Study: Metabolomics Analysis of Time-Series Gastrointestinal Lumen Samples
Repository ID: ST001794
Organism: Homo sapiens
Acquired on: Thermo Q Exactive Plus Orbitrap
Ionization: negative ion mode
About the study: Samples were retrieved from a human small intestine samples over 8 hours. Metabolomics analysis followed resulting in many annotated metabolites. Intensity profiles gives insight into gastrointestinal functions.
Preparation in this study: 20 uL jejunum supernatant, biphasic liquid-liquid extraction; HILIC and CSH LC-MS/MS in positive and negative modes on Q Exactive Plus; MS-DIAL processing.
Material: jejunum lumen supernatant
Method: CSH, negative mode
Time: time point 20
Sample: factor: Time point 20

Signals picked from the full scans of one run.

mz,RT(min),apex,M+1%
934.727,10.94,1.5e5,-
300.911,10.94,8.7e4,-
619.018,10.94,7.9e4,-
706.554,10.94,7.7e4,-
429.013,10.94,7.0e4,-
482.984,10.95,1.7e5,-
382.914,10.95,1.5e5,-
440.948,10.96,2.5e5,-
448.995,10.96,2.4e5,-
156.979,10.96,1.6e5,-
444.983,10.96,1.6e5,-
522.951,10.96,1.4e5,-
198.974,10.96,8.2e4,-
302.088,10.96,7.8e4,-
605.003,10.96,6.3e4,-
116.971,10.97,4.5e5,-
418.912,10.97,1.7e5,-
352.977,10.97,1.5e5,-
226.090,10.97,2.2e5,-
337.235,10.97,2.0e5,-
212.100,10.97,1.6e5,-
286.911,10.97,1.4e5,-
391.432,10.97,8.0e4,-
294.179,10.97,7.7e4,-
121.028,10.98,1.7e5,-
388.957,10.98,6.4e4,-
192.957,10.99,1.8e5,-
213.021,10.99,1.6e5,-
240.105,10.99,7.4e4,-
220.019,10.99,7.3e4,-
304.210,10.99,7.2e4,-
500.915,10.99,6.9e4,-
322.948,11.00,1.4e5,-
456.016,11.00,1.4e5,-
213.134,11.00,1.7e5,-
157.010,11.00,1.3e5,-
215.081,11.00,1.2e5,-
384.970,11.01,1.5e5,-
316.984,11.02,1.7e5,-
468.969,11.02,6.9e4,-
412.966,11.02,6.4e4,-
212.096,11.03,2.4e5,-
211.227,11.03,2.2e5,-
345.051,11.03,6.9e4,-
334.949,11.04,8.6e4,-
383.174,11.05,1.4e5,-
137.026,11.06,2.2e5,-
135.034,11.06,2.2e5,-
232.978,11.06,1.7e5,-
159.978,11.06,8.1e4,-
341.127,11.06,7.4e4,-
394.287,11.06,2.2e5,-
396.970,11.06,8.6e4,-
300.126,11.06,6.9e4,-
464.958,11.06,6.4e4,-
933.725,11.07,2.3e5,-
332.270,11.07,8.4e4,-
284.267,11.08,2.2e5,-
213.089,11.08,1.7e5,-
893.681,11.08,1.6e5,-
370.243,11.08,1.4e5,-
238.968,11.08,7.6e4,-
439.283,11.09,2.1e5,-
450.314,11.09,2.0e5,-
418.967,11.09,1.9e5,-
217.038,11.09,1.7e5,-
173.117,11.09,1.3e5,-
119.024,11.09,6.3e4,-
141.052,11.09,4.2e5,-
359.031,11.09,1.4e5,-
620.463,11.09,7.7e4,-
213.014,11.09,7.5e4,-
274.180,11.09,7.0e4,-
269.248,11.09,6.7e4,-
391.142,11.09,6.5e4,-
270.974,11.09,6.3e4,-
116.927,11.10,2.2e5,-
262.927,11.10,1.4e5,-
417.321,11.10,8.3e4,-
672.415,11.10,6.4e4,-
233.154,11.10,6.4e4,-
492.361,11.11,4.8e5,-
891.677,11.11,3.4e5,73
577.414,11.11,2.5e5,31
426.932,11.11,2.4e5,-
359.153,11.11,2.0e5,-
227.201,11.11,1.6e5,-
777.592,11.11,1.5e5,-
934.727,11.11,1.5e5,48
445.353,11.11,1.4e5,-
256.956,11.11,9.1e4,-
508.375,11.11,7.3e4,-
331.036,11.11,7.2e4,-
276.942,11.12,2.9e5,-
819.639,11.12,2.6e5,32
483.327,11.12,2.3e5,-
420.322,11.12,2.2e5,-
619.461,11.12,2.0e5,-
831.657,11.12,1.7e5,-
409.244,11.12,1.6e5,-
1001.807,11.12,1.5e5,-
210.931,11.12,1.1e5,-
245.067,11.12,8.9e4,-
508.349,11.12,8.2e4,-
364.978,11.12,6.5e4,-
422.996,11.12,8.8e4,-
278.938,11.12,8.7e4,-
142.022,11.12,7.8e4,-
219.006,11.12,7.2e4,-
234.981,11.13,8.2e4,-
705.552,11.13,8.1e4,-
137.026,11.14,2.9e5,-
429.013,11.15,1.5e5,-
455.249,11.15,9.0e4,-
235.979,11.15,6.8e4,-
409.290,11.15,7.4e4,-
135.035,11.16,2.3e5,-
356.280,11.16,1.5e5,-
156.943,11.16,6.8e4,-
213.089,11.17,1.7e5,-
391.430,11.17,7.4e4,-
286.911,11.17,7.0e4,-
486.899,11.18,1.4e5,-
478.933,11.18,7.0e4,-
212.100,11.20,1.7e5,-
334.106,11.20,7.1e4,-
172.096,11.21,7.4e4,-
211.227,11.21,2.4e5,-
212.926,11.21,2.1e5,-
374.013,11.21,2.1e5,-
126.091,11.21,1.9e5,-
1001.805,11.21,8.3e4,-
148.112,11.22,1.5e5,-
143.070,11.22,6.9e4,-
156.943,11.22,6.7e4,-
154.995,11.23,1.5e5,-
341.127,11.23,7.3e4,-
619.019,11.23,6.8e4,-
382.011,11.23,6.3e4,-
468.969,11.24,1.6e5,-
404.896,11.24,7.0e4,-
125.042,11.24,6.5e4,-
414.998,11.24,1.6e5,-
445.353,11.24,1.4e5,-
234.981,11.24,7.8e4,-
302.088,11.24,7.5e4,-
140.984,11.25,3.1e5,-
394.262,11.25,1.5e5,-
322.948,11.25,1.3e5,-
307.027,11.25,8.3e4,-
217.038,11.25,8.0e4,-
215.003,11.26,4.5e5,-
181.008,11.26,2.3e5,-
277.028,11.26,8.8e4,-
545.014,11.26,7.8e4,-
455.049,11.26,7.4e4,-
215.081,11.26,7.2e4,-
391.148,11.26,6.9e4,-
218.005,11.27,4.8e5,-
231.978,11.27,7.9e4,-
139.006,11.27,4.8e5,-
246.980,11.27,1.5e5,-
116.971,11.28,4.8e5,-
141.009,11.28,3.0e5,-
286.911,11.28,1.2e5,-
500.915,11.28,7.1e4,-
211.928,11.29,1.5e5,-
620.462,11.29,7.3e4,-
245.067,11.30,1.5e5,-
143.106,11.30,5.4e5,-
373.046,11.30,2.4e5,-
403.305,11.30,7.5e4,-
466.972,11.30,7.5e4,-
138.018,11.31,8.4e4,-
404.951,11.31,8.1e4,-
212.096,11.32,2.5e5,-
183.032,11.32,6.6e4,-
213.135,11.33,1.5e5,-
494.920,11.33,1.4e5,-
277.027,11.33,1.3e5,-
274.180,11.34,6.7e4,-
316.977,11.34,1.9e5,-
255.153,11.34,1.4e5,-
246.980,11.34,1.4e5,-
412.916,11.34,1.2e5,-
173.117,11.34,7.0e4,-
210.931,11.34,6.7e4,-
194.938,11.34,6.4e4,-
330.999,11.35,5.3e5,-
398.985,11.35,3.5e5,-
508.935,11.35,2.0e5,-
332.270,11.35,1.5e5,-
290.175,11.35,1.3e5,-
223.025,11.35,8.4e4,-
410.986,11.35,7.2e4,-
302.088,11.35,6.9e4,-
530.998,11.35,6.9e4,-
140.985,11.36,3.8e5,-
348.965,11.36,3.1e5,-
233.923,11.36,8.5e4,-
141.009,11.37,3.2e5,-
135.034,11.37,2.4e5,-
508.984,11.37,2.1e5,-
141.024,11.37,9.9e4,-
480.988,11.38,1.6e5,-
142.022,11.38,7.7e4,-
509.020,11.38,7.2e4,-
1001.803,11.39,1.8e5,48
115.919,11.39,1.7e5,-
455.249,11.39,8.4e4,-
486.899,11.39,7.6e4,-
500.915,11.39,7.6e4,-
550.972,11.39,6.5e4,-
336.963,11.40,3.3e5,-
146.023,11.40,1.3e5,-
417.321,11.40,8.9e4,-
233.154,11.40,7.3e4,-
481.329,11.40,5.5e5,-
306.026,11.40,5.1e5,-
469.264,11.40,4.5e5,-
819.638,11.40,3.7e5,60
379.267,11.40,2.9e5,-
256.082,11.40,2.3e5,-
705.551,11.40,2.0e5,-
444.983,11.40,1.9e5,-
891.677,11.40,1.7e5,-
434.980,11.40,1.5e5,-
352.212,11.40,8.7e4,-
404.896,11.40,8.6e4,-
578.415,11.40,8.4e4,-
493.356,11.40,7.5e4,-
220.019,11.40,7.4e4,-
234.981,11.40,6.3e4,-
933.724,11.41,3.0e5,85
394.287,11.41,2.5e5,-
450.313,11.41,2.4e5,-
465.324,11.41,2.3e5,-
483.327,11.41,1.9e5,-
405.303,11.41,1.6e5,-
240.105,11.41,1.3e5,-
332.270,11.41,8.0e4,-
226.053,11.41,6.4e4,-
248.996,11.42,2.0e5,-
213.020,11.42,1.5e5,-
227.201,11.42,8.7e4,-
209.066,11.42,8.5e4,-
508.373,11.42,8.4e4,-
163.111,11.43,2.3e5,-
116.927,11.43,1.8e5,-
396.970,11.43,1.6e5,-
445.353,11.43,1.5e5,-
198.974,11.43,8.6e4,-
145.086,11.43,8.5e4,-
160.972,11.43,8.0e4,-
306.955,11.43,7.0e4,-
320.970,11.44,1.6e5,-
172.096,11.44,7.3e4,-
409.290,11.44,7.2e4,-
185.046,11.44,7.1e4,-
297.152,11.44,1.7e5,-
341.126,11.44,1.4e5,-
159.974,11.45,3.6e5,-
383.173,11.45,2.1e5,-
115.919,11.45,1.8e5,-
352.977,11.45,8.7e4,-
384.970,11.45,8.2e4,-
235.979,11.45,6.5e4,-
245.067,11.46,8.4e4,-
224.022,11.47,2.8e5,-
334.106,11.47,1.3e5,-
412.966,11.47,7.8e4,-
238.968,11.47,7.4e4,-
137.026,11.47,2.0e5,-
579.004,11.47,1.5e5,-
211.226,11.48,2.9e5,-
212.096,11.48,2.4e5,-
494.920,11.48,8.3e4,-
345.014,11.49,5.3e5,-
404.951,11.49,8.2e4,-
416.952,11.49,7.4e4,-
302.088,11.49,7.1e4,-
310.901,11.49,6.6e4,-
305.059,11.50,6.4e5,-
141.052,11.50,5.2e5,-
266.962,11.50,2.0e5,-
159.977,11.50,1.3e5,-
356.280,11.50,8.4e4,-
470.267,11.50,8.3e4,-
219.006,11.50,8.1e4,-
545.014,11.50,7.8e4,-
500.915,11.50,7.7e4,-
441.033,11.50,7.4e4,-
143.020,11.50,4.1e5,-
427.017,11.50,3.2e5,-
523.000,11.50,3.0e5,-
448.995,11.50,2.9e5,-
429.013,11.50,2.0e5,-
306.955,11.50,1.4e5,-
217.038,11.50,1.3e5,-
672.414,11.50,8.2e4,-
391.428,11.50,7.9e4,-
172.960,11.50,7.3e4,-
340.993,11.50,7.3e4,-
331.035,11.50,6.7e4,-
212.055,11.51,3.8e5,-
463.011,11.51,3.7e5,-
347.010,11.51,2.1e5,-
212.099,11.51,1.9e5,-
509.020,11.51,1.4e5,-
316.977,11.51,1.3e5,-
605.003,11.51,9.0e4,-
530.998,11.51,8.1e4,-
469.210,11.51,7.9e4,-
350.962,11.51,6.5e4,-
430.968,11.52,1.6e5,-
590.938,11.52,6.3e4,-
274.971,11.53,1.3e5,-
215.081,11.53,1.3e5,-
227.201,11.53,7.7e4,-
256.956,11.53,6.6e4,-
246.980,11.53,6.3e4,-
141.009,11.53,3.1e5,-
143.990,11.53,1.8e5,-
291.043,11.54,3.6e5,-
157.010,11.54,1.6e5,-
412.916,11.54,1.6e5,-
456.016,11.54,1.4e5,-
282.975,11.54,7.6e4,-
140.979,11.54,6.6e4,-
286.911,11.55,6.5e4,-
334.949,11.56,1.6e5,-
316.984,11.56,1.9e5,-
579.004,11.56,6.6e4,-
400.981,11.58,8.8e4,-
223.025,11.58,8.5e4,-
212.096,11.59,2.5e5,-
125.042,11.59,8.3e4,-
225.110,11.59,8.0e4,-
434.979,11.59,6.5e4,-
212.927,11.59,3.1e5,-
211.226,11.60,3.2e5,-
455.248,11.60,1.5e5,-
307.027,11.60,6.8e4,-
495.004,11.61,1.8e5,-
545.014,11.61,7.8e4,-
220.995,11.62,1.9e5,-
188.970,11.62,8.1e4,-
409.290,11.62,7.3e4,-
494.920,11.62,1.5e5,-
234.981,11.62,9.7e4,-
469.064,11.62,7.8e4,-
127.036,11.62,6.6e4,-
372.274,11.62,6.4e4,-
537.015,11.63,3.4e5,-
387.062,11.63,3.4e5,-
509.020,11.63,1.5e5,-
359.998,11.63,1.4e5,-
564.987,11.63,8.4e4,-
466.971,11.63,7.1e4,-
116.971,11.64,4.8e5,-
362.981,11.64,3.6e5,-
141.009,11.64,3.3e5,-
280.978,11.64,2.7e5,-
511.016,11.64,1.8e5,-
364.977,11.64,1.6e5,-
470.031,11.64,1.6e5,-
322.947,11.64,8.4e4,-
468.969,11.64,8.0e4,-
213.014,11.64,7.7e4,-
356.280,11.64,7.1e4,-
413.002,11.65,4.0e5,-
366.992,11.65,4.0e5,-
262.020,11.65,2.2e5,-
316.977,11.65,1.9e5,-
508.935,11.65,1.7e5,-
297.152,11.65,1.6e5,-
455.048,11.65,8.7e4,-
412.966,11.65,6.7e4,-
590.987,11.65,6.4e4,-
118.028,11.65,2.3e5,-
497.001,11.65,2.2e5,-
137.026,11.65,2.0e5,-
388.028,11.66,2.7e5,-
551.031,11.66,2.6e5,-
292.010,11.66,1.9e5,-
605.004,11.66,6.3e4,-
263.012,11.67,2.9e5,-
374.013,11.67,2.3e5,-
181.008,11.67,2.3e5,-
126.997,11.67,8.3e4,-
234.920,11.67,7.7e4,-
215.080,11.67,7.0e4,-
577.413,11.68,2.1e5,-
409.244,11.68,1.6e5,-
891.676,11.68,7.8e4,-
410.986,11.68,6.9e4,-
344.134,11.68,3.6e5,-
439.282,11.68,1.8e5,-
482.332,11.68,1.5e5,-
306.955,11.68,8.8e4,-
